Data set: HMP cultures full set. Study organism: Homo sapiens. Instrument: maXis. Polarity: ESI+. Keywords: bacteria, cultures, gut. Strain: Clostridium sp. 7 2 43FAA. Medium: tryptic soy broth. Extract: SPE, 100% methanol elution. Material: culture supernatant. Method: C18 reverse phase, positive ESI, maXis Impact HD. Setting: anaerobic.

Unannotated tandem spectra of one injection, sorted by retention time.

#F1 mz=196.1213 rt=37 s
120.083 : 999,
147.115 : 334,
121.082 : 250,
196.120 : 203,
160.072 : 148,
169.135 : 135,
122.101 : 131,
130.085 : 131,
142.080 : 119,
128.962 : 106,
103.052 : 102,
139.113 : 102,
149.107 : 89,
148.111 : 85,
146.939 : 80,
124.972 : 76,
188.952 : 76,
137.132 : 72,
179.096 : 72

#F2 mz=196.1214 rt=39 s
120.081 : 999,
129.101 : 161,
147.112 : 158,
172.064 : 131,
124.101 : 120,
131.041 : 120,
116.973 : 109,
104.055 : 105,
137.021 : 105,
103.050 : 98,
130.059 : 98,
181.135 : 94,
84.083 : 90,
167.040 : 90,
167.133 : 90,
121.084 : 86,
130.083 : 86,
169.136 : 86,
179.103 : 86,
113.963 : 79,
164.104 : 75,
128.043 : 71,
138.049 : 71,
178.015 : 71,
89.058 : 68,
150.996 : 68,
129.041 : 64,
154.074 : 64

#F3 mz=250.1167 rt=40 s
250.119 : 999,
136.121 : 91,
159.009 : 80,
212.041 : 65,
227.153 : 63,
83.085 : 61,
107.079 : 59,
105.068 : 56,
111.077 : 56,
122.097 : 56,
217.130 : 56,
181.099 : 54,
233.125 : 54,
247.910 : 54,
128.078 : 51,
84.080 : 49,
123.947 : 49,
149.001 : 49,
86.107 : 47,
228.175 : 47,
167.985 : 44,
203.133 : 44,
140.029 : 42,
167.074 : 42,
224.156 : 42,
186.937 : 37,
230.995 : 37

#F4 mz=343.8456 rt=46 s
129.100 : 999,
343.846 : 754,
244.164 : 741,
86.097 : 635,
110.071 : 602,
84.082 : 576,
120.083 : 496,
306.150 : 437,
130.086 : 423,
288.149 : 364,
217.127 : 344,
322.845 : 344,
240.127 : 337,
155.089 : 304,
227.100 : 298,
139.093 : 258,
320.153 : 258,
287.148 : 251,
130.066 : 238,
323.146 : 238,
116.073 : 225,
324.143 : 225,
234.094 : 218,
243.097 : 218,
302.168 : 218,
82.053 : 212,
274.087 : 212,
259.143 : 205

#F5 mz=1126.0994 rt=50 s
205.097 : 999,
188.071 : 974,
922.010 : 483,
146.060 : 139,
206.101 : 120,
189.075 : 115,
923.017 : 75,
118.066 : 55,
159.093 : 48,
790.000 : 35

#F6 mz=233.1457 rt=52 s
110.072 : 999,
166.059 : 692,
86.097 : 334,
223.152 : 215,
178.134 : 194,
205.090 : 130,
163.081 : 119,
176.069 : 119,
135.072 : 109,
84.069 : 106,
183.100 : 99,
209.981 : 95,
143.998 : 82,
157.089 : 78,
224.134 : 75,
130.084 : 72,
154.049 : 72,
178.153 : 68,
156.075 : 61,
164.984 : 58,
120.058 : 55

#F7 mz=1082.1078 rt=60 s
144.081 : 999,
161.108 : 651,
145.084 : 142,
162.109 : 65

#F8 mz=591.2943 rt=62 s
591.293 : 999,
332.145 : 342,
223.157 : 215,
178.135 : 151,
582.283 : 115,
129.101 : 114,
110.071 : 102,
251.150 : 88,
148.056 : 67,
138.067 : 65,
157.095 : 61,
318.107 : 60,
333.158 : 57,
244.130 : 54,
102.055 : 53,
460.755 : 53,
517.765 : 53,
492.114 : 50,
417.721 : 49,
152.972 : 47,
176.130 : 47,
584.016 : 47,
307.155 : 45,
314.143 : 45,
582.796 : 45,
463.030 : 44,
240.131 : 41,
235.098 : 39

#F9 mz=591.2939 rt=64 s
591.294 : 999,
332.149 : 516,
223.156 : 353,
110.072 : 223,
178.133 : 185,
251.149 : 165,
185.094 : 109,
517.775 : 93,
426.225 : 85,
157.098 : 78,
379.205 : 76,
333.148 : 70,
240.129 : 69,
235.151 : 68,
130.051 : 63,
223.128 : 62,
582.294 : 60,
241.140 : 56,
102.057 : 54,
474.255 : 52,
327.159 : 50,
239.150 : 49,
148.060 : 44,
361.202 : 44,
424.714 : 44,
138.069 : 42,
84.082 : 41,
268.188 : 40

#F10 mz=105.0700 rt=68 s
105.069 : 999,
79.061 : 105

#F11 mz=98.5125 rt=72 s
87.005 : 999,
96.010 : 376,
82.971 : 92,
95.014 : 75,
79.018 : 72,
90.944 : 45

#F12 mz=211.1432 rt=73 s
211.146 : 999,
138.126 : 177,
186.963 : 170,
114.092 : 151,
120.956 : 95,
153.086 : 95,
84.078 : 92,
107.087 : 92,
152.071 : 88,
168.986 : 85,
185.028 : 82,
195.093 : 79,
192.131 : 75,
109.050 : 72,
82.061 : 69,
98.060 : 69,
123.046 : 69,
116.949 : 65,
158.081 : 65,
86.074 : 62,
170.912 : 62,
191.022 : 59,
153.064 : 56,
113.037 : 52,
182.948 : 49,
137.096 : 43,
192.101 : 43,
183.145 : 39

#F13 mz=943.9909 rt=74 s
943.997 : 999,
419.988 : 111,
543.404 : 111,
166.032 : 98,
492.407 : 98,
559.968 : 95,
368.949 : 90,
173.076 : 87,
436.304 : 80,
227.081 : 77,
698.844 : 77,
756.669 : 77,
405.352 : 74,
618.038 : 74,
774.116 : 72,
589.023 : 66,
279.104 : 64,
407.103 : 64,
940.970 : 64,
237.057 : 61,
295.108 : 61,
557.743 : 61,
896.378 : 61,
406.975 : 58,
630.512 : 58,
789.992 : 58,
533.508 : 56,
770.000 : 56

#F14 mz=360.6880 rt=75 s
360.691 : 999,
116.071 : 838,
289.158 : 473,
110.072 : 444,
129.102 : 212,
176.123 : 162,
358.653 : 157,
147.071 : 138,
251.150 : 128,
346.127 : 125,
84.079 : 118,
355.162 : 116,
214.020 : 113,
243.078 : 101,
342.266 : 101,
235.118 : 99,
253.130 : 99,
156.073 : 97,
226.119 : 97,
181.063 : 92,
290.153 : 92,
193.066 : 89,
85.086 : 87,
183.115 : 84,
84.043 : 80,
167.048 : 80,
197.117 : 80,
221.085 : 80

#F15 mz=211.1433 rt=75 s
211.146 : 999,
108.069 : 107,
120.955 : 107,
154.088 : 107,
183.153 : 107,
115.040 : 95,
184.078 : 92,
80.945 : 89,
97.067 : 85,
175.111 : 85,
114.099 : 82,
112.090 : 79,
156.087 : 76,
98.062 : 73,
135.087 : 73,
158.971 : 73,
174.972 : 73,
170.965 : 70,
193.145 : 70,
196.963 : 70,
166.052 : 66,
171.906 : 63,
102.967 : 60,
195.124 : 60,
138.126 : 57,
119.088 : 54,
152.071 : 54,
153.069 : 54

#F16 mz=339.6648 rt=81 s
235.086 : 999,
322.113 : 687,
147.077 : 599,
304.102 : 581,
244.128 : 488,
236.089 : 279,
217.068 : 201,
190.062 : 175,
204.108 : 139,
86.097 : 132,
119.087 : 132,
168.036 : 114,
172.048 : 114,
245.132 : 108,
165.077 : 103,
146.074 : 98,
193.073 : 98,
219.083 : 98,
294.114 : 98,
211.052 : 95,
279.077 : 93,
149.084 : 85,
260.154 : 85,
177.092 : 83,
323.126 : 83,
260.089 : 77,
111.080 : 72,
173.086 : 72

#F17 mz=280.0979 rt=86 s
280.100 : 999,
107.048 : 217,
261.121 : 206,
136.079 : 126,
179.001 : 117,
207.140 : 95,
237.124 : 89,
163.008 : 75,
209.058 : 75,
211.006 : 69,
91.047 : 66,
139.031 : 66,
251.027 : 66,
110.051 : 64,
102.067 : 62,
126.029 : 62,
212.065 : 62,
119.045 : 60,
167.012 : 60,
179.108 : 60,
233.045 : 60,
131.055 : 58,
167.038 : 58,
112.085 : 55,
83.068 : 53,
133.084 : 53,
154.073 : 53,
187.024 : 53

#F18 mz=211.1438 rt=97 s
211.147 : 999,
86.098 : 287,
176.981 : 216,
187.130 : 123,
120.082 : 112,
153.032 : 112,
198.060 : 112,
172.977 : 104,
155.072 : 97,
97.988 : 93,
146.097 : 93,
147.120 : 93,
98.062 : 89,
109.061 : 89,
153.048 : 89,
153.068 : 89,
165.119 : 78,
151.110 : 75,
174.919 : 75,
90.951 : 71,
167.073 : 60,
175.097 : 60,
194.995 : 60,
183.117 : 56,
186.965 : 56,
84.956 : 41,
151.101 : 41

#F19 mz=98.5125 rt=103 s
87.006 : 999,
96.009 : 205,
86.004 : 97

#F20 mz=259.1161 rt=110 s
259.115 : 999,
193.984 : 246,
149.013 : 231,
85.066 : 211,
129.102 : 206,
131.001 : 206,
85.083 : 196,
195.144 : 166,
128.070 : 156,
84.082 : 141,
159.938 : 141,
160.083 : 141,
166.155 : 141,
221.082 : 141,
96.057 : 135,
213.095 : 135,
241.178 : 135,
242.982 : 135,
186.986 : 130,
223.134 : 130,
163.078 : 125,
203.063 : 125,
198.921 : 120,
219.104 : 120,
241.138 : 120,
111.039 : 110,
116.065 : 105,
86.108 : 100

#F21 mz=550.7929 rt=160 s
230.114 : 999,
136.076 : 242,
365.219 : 180,
155.082 : 160,
235.145 : 148,
217.134 : 126,
337.225 : 111,
231.118 : 109,
245.129 : 89,
263.141 : 83,
183.150 : 80,
213.088 : 77,
127.087 : 41,
360.191 : 40,
133.061 : 40,
120.081 : 37,
252.135 : 33,
366.222 : 32,
399.204 : 30

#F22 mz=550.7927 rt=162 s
230.114 : 999,
136.076 : 279,
155.082 : 199,
365.219 : 174,
235.145 : 161,
217.134 : 142,
337.224 : 117,
183.150 : 105,
231.116 : 97,
213.087 : 96,
245.128 : 87,
263.139 : 87,
127.088 : 55,
133.061 : 41,
120.081 : 41,
252.134 : 41,
360.192 : 38,
240.171 : 35,
399.203 : 32

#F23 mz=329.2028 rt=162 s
120.081 : 999,
171.149 : 869,
199.144 : 802,
184.139 : 792,
263.139 : 592,
166.087 : 438,
298.213 : 410,
296.200 : 357,
199.111 : 269,
169.131 : 206,
324.189 : 191,
126.056 : 163,
172.157 : 162,
197.129 : 160,
200.147 : 160,
86.098 : 154,
280.205 : 154,
264.147 : 151,
226.127 : 120,
129.107 : 99,
136.080 : 90,
299.215 : 90,
171.121 : 84,
227.152 : 82,
167.119 : 79,
294.182 : 75,
253.153 : 70,
85.066 : 59

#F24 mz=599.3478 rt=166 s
360.192 : 999,
263.140 : 357,
361.197 : 237,
197.128 : 170,
169.133 : 119,
296.200 : 80,
217.134 : 80,
86.097 : 62,
444.246 : 61,
230.115 : 58,
136.076 : 52,
229.157 : 49,
264.144 : 43,
198.131 : 42,
395.270 : 42,
101.073 : 42,
116.070 : 42,
340.135 : 40,
245.130 : 39,
419.753 : 38,
525.303 : 38,
195.075 : 37,
213.091 : 37,
167.084 : 36,
459.266 : 36,
199.108 : 36,
329.182 : 36,
140.070 : 32

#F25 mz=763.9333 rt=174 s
244.130 : 999,
360.193 : 620,
293.186 : 528,
763.935 : 391,
265.193 : 295,
180.103 : 250,
517.300 : 233,
707.392 : 157,
263.139 : 156,
245.134 : 155,
321.182 : 148,
194.117 : 135,
237.195 : 122,
211.142 : 113,
361.192 : 110,
518.302 : 92,
707.889 : 91,
147.076 : 91,
183.148 : 89,
120.080 : 87,
229.156 : 83,
266.193 : 78,
294.188 : 78,
181.103 : 75,
195.114 : 72,
761.436 : 71,
760.427 : 69,
182.116 : 68

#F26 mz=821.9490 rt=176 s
360.191 : 999,
707.897 : 519,
707.393 : 499,
473.275 : 414,
263.140 : 303,
819.485 : 284,
244.127 : 262,
708.396 : 231,
230.115 : 220,
229.163 : 201,
818.475 : 188,
361.197 : 186,
183.153 : 155,
264.139 : 151,
376.230 : 142,
620.336 : 129,
245.126 : 124,
235.116 : 122,
820.416 : 118,
474.290 : 116,
690.877 : 111,
201.131 : 109,
440.253 : 105,
316.160 : 103,
708.897 : 103,
621.340 : 94,
418.172 : 92,
537.321 : 92

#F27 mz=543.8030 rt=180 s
116.071 : 999,
229.154 : 492,
498.498 : 339,
86.098 : 317,
120.055 : 283,
507.497 : 231,
117.072 : 154,
233.134 : 138,
207.114 : 133,
498.995 : 96,
211.147 : 95,
507.991 : 92,
367.206 : 90,
451.492 : 88,
392.174 : 76,
542.257 : 72,
130.071 : 69,
230.160 : 65,
326.211 : 65,
483.256 : 65,
261.138 : 64,
358.185 : 64,
120.077 : 62,
442.496 : 62,
489.486 : 60,
285.023 : 58,
217.091 : 57,
227.119 : 57

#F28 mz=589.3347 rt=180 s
326.207 : 999,
236.141 : 703,
264.134 : 513,
219.115 : 472,
184.076 : 429,
229.155 : 390,
151.049 : 251,
327.210 : 229,
163.052 : 208,
200.143 : 151,
362.195 : 147,
185.079 : 123,
116.071 : 116,
177.103 : 116,
86.093 : 114,
152.038 : 110,
360.194 : 108,
220.133 : 98,
587.315 : 86,
99.059 : 84,
537.285 : 82,
245.109 : 74,
269.168 : 74,
284.103 : 74,
164.065 : 72,
183.149 : 72,
216.145 : 72,
244.123 : 69

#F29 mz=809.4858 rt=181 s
473.276 : 999,
474.283 : 284,
360.195 : 280,
217.129 : 219,
342.177 : 219,
638.352 : 195,
211.148 : 193,
245.129 : 176,
807.322 : 150,
230.114 : 143,
515.250 : 134,
751.436 : 129,
524.313 : 127,
167.123 : 125,
229.166 : 125,
572.362 : 125,
361.198 : 122,
344.185 : 115,
183.150 : 106,
376.227 : 106,
519.298 : 103,
120.080 : 101,
270.123 : 101,
109.096 : 99,
453.461 : 99,
313.143 : 94,
475.277 : 94,
687.227 : 94

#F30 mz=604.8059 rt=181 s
230.115 : 999,
365.219 : 289,
343.169 : 280,
337.224 : 270,
180.102 : 163,
344.167 : 144,
211.144 : 89,
315.171 : 77,
244.095 : 66,
226.114 : 62,
229.158 : 61,
244.129 : 61,
371.161 : 60,
187.027 : 58,
216.099 : 58,
86.097 : 57,
155.083 : 55,
183.147 : 54,
582.882 : 54,
277.159 : 53,
290.181 : 53,
231.114 : 50,
398.678 : 48,
468.229 : 48,
121.062 : 47,
209.124 : 46,
215.134 : 46,
587.287 : 46
